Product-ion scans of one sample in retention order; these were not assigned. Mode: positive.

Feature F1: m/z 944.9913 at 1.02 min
15-50%: 215.095 587.001 622.749 631.770 658.671 670.709 678.536 748.677 774.597 788.652 790.802 816.708 834.758 880.586 928.820 943.289 | >50%: 229.114 291.054 367.091 420.690 468.814 508.897 575.251 617.818 673.848 766.723 869.327 944.992

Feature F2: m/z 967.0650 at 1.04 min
4-15%: 196.106 239.092 312.185 438.858 481.815 508.682 628.885 637.092 651.117 719.605 750.108 751.644 753.400 753.586 758.888 760.751 766.833 807.621 848.952 873.357 879.737 912.379 922.478 922.675 925.727 926.477 | 15-50%: 923.017 | >50%: 922.010

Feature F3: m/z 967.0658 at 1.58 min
4-15%: 253.102 372.810 381.993 551.380 560.562 571.748 661.684 684.863 755.573 776.823 785.696 804.799 821.960 840.943 856.533 861.741 861.852 888.076 908.624 921.661 922.343 923.020 923.092 923.165 923.981 925.014 927.288 | >50%: 922.008

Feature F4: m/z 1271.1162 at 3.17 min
4-15%: 80.995 160.043 192.054 282.771 289.110 333.102 339.148 349.702 349.977 350.044 350.226 352.929 352.992 353.123 353.396 368.123 372.108 395.083 425.231 752.451 899.813 922.119 923.004 | 15-50%: 106.066 351.119 352.120 922.006 | >50%: 350.117

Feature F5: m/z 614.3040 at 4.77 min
4-15%: 86.100 169.097 183.117 190.153 223.056 264.026 268.118 272.215 273.105 315.062 315.150 318.908 326.159 333.200 385.139 387.953 390.113 403.101 408.174 415.208 427.256 463.664 472.998 521.045 540.776 598.315 | 15-50%: 104.109 | >50%: 184.075

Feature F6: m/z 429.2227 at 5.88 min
4-15%: 80.951 105.072 114.967 119.088 126.055 137.049 151.069 157.024 167.084 184.076 192.998 199.076 201.134 233.149 251.167 256.144 272.882 274.223 294.240 311.294 328.979 340.134 351.210 364.172 377.940 429.225 | 15-50%: 427.362 | >50%: 133.065

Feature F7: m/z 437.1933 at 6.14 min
4-15%: 129.068 142.084 142.945 181.084 184.071 184.090 189.129 199.113 206.104 220.056 239.899 242.836 249.180 251.145 253.039 268.262 287.110 289.148 290.319 296.208 298.127 324.177 331.215 337.094 337.299 354.249 394.239 | >50%: 437.192

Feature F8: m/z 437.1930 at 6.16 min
4-15%: 107.086 128.070 131.079 136.080 140.063 141.024 147.084 156.174 162.025 169.076 177.165 179.142 184.070 191.053 198.899 234.952 245.146 251.132 264.265 303.119 312.969 315.217 323.186 336.285 340.923 397.185 417.154 | >50%: 437.192

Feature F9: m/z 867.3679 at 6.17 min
<4%: 129.066 135.081 450.321 630.642 633.450 634.201 | 4-15%: 145.063 151.069 170.060 184.064 240.096 247.095 301.703 351.146 355.143 389.223 430.074 432.237 437.190 438.203 456.168 457.247 459.018 666.238 796.493 | 15-50%: 454.171 455.167 | >50%: 453.165

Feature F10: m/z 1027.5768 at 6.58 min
4-15%: 119.084 203.217 361.274 485.284 485.369 500.273 504.300 509.291 522.340 556.780 568.331 664.372 672.183 690.211 | 15-50%: 104.109 311.234 385.275 484.283 503.293 520.338 521.341 524.271 542.315 548.276 590.320 | >50%: 502.293 526.291 527.294

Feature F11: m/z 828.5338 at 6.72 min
4-15%: 86.102 146.980 155.114 197.081 277.256 314.271 324.871 350.156 388.260 391.238 393.260 415.244 430.193 440.248 456.330 514.117 519.370 520.330 522.243 648.376 769.381 815.436 825.961 | 15-50%: 184.074 313.269 459.246 519.323 | >50%: 518.321

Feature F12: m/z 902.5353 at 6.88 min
4-15%: 58.971 86.100 173.091 186.083 339.287 389.195 397.098 421.314 459.240 461.325 478.335 485.262 494.021 496.338 518.322 544.335 545.388 546.960 748.426 862.477 881.492 882.503 883.502 884.538 899.512 900.522 | 15-50%: 902.539 | >50%: 184.073

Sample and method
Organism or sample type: Mus musculus
MS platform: maXis
This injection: genotype: germ free; method: extraction ethanol-water (9:1); C18 positive ESI; health: healthy; extract: ethanol-water (9:1); sex: female
Dataset: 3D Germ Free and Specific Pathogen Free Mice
